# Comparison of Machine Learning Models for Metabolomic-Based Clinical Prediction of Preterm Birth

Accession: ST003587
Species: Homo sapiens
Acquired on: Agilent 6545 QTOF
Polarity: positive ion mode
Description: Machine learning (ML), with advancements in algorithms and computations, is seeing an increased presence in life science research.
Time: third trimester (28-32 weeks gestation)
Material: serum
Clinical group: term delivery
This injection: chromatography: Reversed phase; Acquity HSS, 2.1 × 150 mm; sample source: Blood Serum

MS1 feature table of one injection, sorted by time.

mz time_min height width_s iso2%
114.966 0.28 3.9e2 19 -
177.006 0.51 5.0e2 40 -
143.959 0.70 3.9e2 4 -
157.083 0.70 8.5e2 28 -
89.940 0.70 5.1e2 24 -
129.958 0.71 3.9e2 8 -
105.935 0.71 3.9e2 8 -
202.227 0.74 4.2e2 5 -
66.018 0.75 9.3e2 4 -
74.531 0.75 5.8e2 3 -
126.999 0.75 1.7e3 3 -
168.025 0.75 1.3e3 3 -
149.953 0.75 6.7e2 3 -
93.011 0.75 5.3e2 2 -
91.014 0.76 2.5e3 3 -
68.982 0.76 9.7e2 3 -
74.032 0.76 8.1e2 3 -
82.014 0.76 7.1e2 4 -
92.015 0.76 4.4e2 3 -
153.947 0.76 3.9e2 2 -
161.164 0.76 1.2e3 6 -
102.091 0.76 5.4e2 4 -
151.950 0.76 5.3e2 2 -
147.149 0.77 2.2e3 5 -
309.164 0.77 1.4e3 2 -
133.097 0.77 7.1e2 2 -
116.070 0.77 5.1e2 2 -
163.144 0.77 4.6e2 4 -
130.085 0.77 2.1e3 2 -
133.134 0.77 1.3e3 4 -
113.107 0.78 5.7e2 4 -
64.016 0.78 4.4e2 10 -
156.077 0.78 1.3e3 5 -
204.956 0.78 8.0e2 2 -
220.934 0.78 5.4e2 2 -
272.944 0.79 1.1e3 2 -
169.094 0.79 8.9e2 4 -
243.941 0.79 8.6e2 3 -
288.921 0.79 6.7e2 2 -
310.186 0.79 4.7e2 3 -
959.961 0.79 4.2e2 22 -
170.092 0.80 1.3e3 4 -
340.930 0.80 6.3e2 2 -
408.917 0.80 4.8e2 1 -
472.900 0.80 3.8e2 3 -
176.122 0.80 5.1e2 4 -
379.915 0.80 4.5e2 2 -
177.061 0.80 4.4e2 3 -
381.172 0.80 4.4e2 2 -
447.902 0.80 4.1e2 2 -
327.050 0.81 1.2e3 4 -
608.872 0.81 6.2e2 4 -
287.069 0.81 5.7e2 3 -
156.042 0.81 4.6e2 2 -
205.154 0.81 4.0e2 2 -
540.887 0.81 4.0e2 3 -
259.064 0.81 4.7e2 3 -
355.056 0.81 4.5e2 4 -
212.040 0.81 4.4e2 4 -
676.857 0.82 6.4e2 3 -
744.844 0.82 5.9e2 3 -
200.040 0.82 4.7e2 4 -
235.056 0.82 4.4e2 2 -
880.818 0.82 4.0e2 3 -
378.899 0.83 1.5e3 3 -
736.854 0.83 1.3e3 3 -
804.842 0.83 1.0e3 3 -
940.815 0.83 7.1e2 2 -
948.805 0.83 4.4e2 2 -
778.837 0.83 4.2e2 2 -
446.886 0.83 1.7e3 3 -
668.868 0.83 1.4e3 3 -
310.912 0.83 9.9e2 4 -
600.880 0.83 8.8e2 3 -
514.873 0.83 8.5e2 3 -
582.861 0.83 7.7e2 3 -
872.829 0.83 7.5e2 3 -
650.848 0.83 7.5e2 2 -
718.835 0.83 6.7e2 3 -
786.822 0.83 6.3e2 2 -
710.848 0.83 6.2e2 2 -
854.809 0.83 4.9e2 2 -
364.052 0.84 8.4e2 3 -
244.923 0.84 4.3e2 3 -
484.052 0.85 2.5e3 3 -
454.202 0.85 1.6e3 1 -
553.166 0.85 9.3e2 2 -
552.040 0.85 7.9e2 2 -
106.951 0.85 6.6e2 4 -
620.026 0.85 5.1e2 2 -
198.974 0.85 4.5e2 3 -
556.858 0.85 2.5e3 2 -
692.832 0.85 2.4e3 2 -
624.845 0.85 2.2e3 2 -
760.819 0.85 1.8e3 1 -
828.806 0.85 1.1e3 1 -
896.793 0.85 7.1e2 1 -
558.855 0.85 6.2e2 1 -
694.830 0.85 6.1e2 1 -
422.881 0.86 1.1e3 2 -
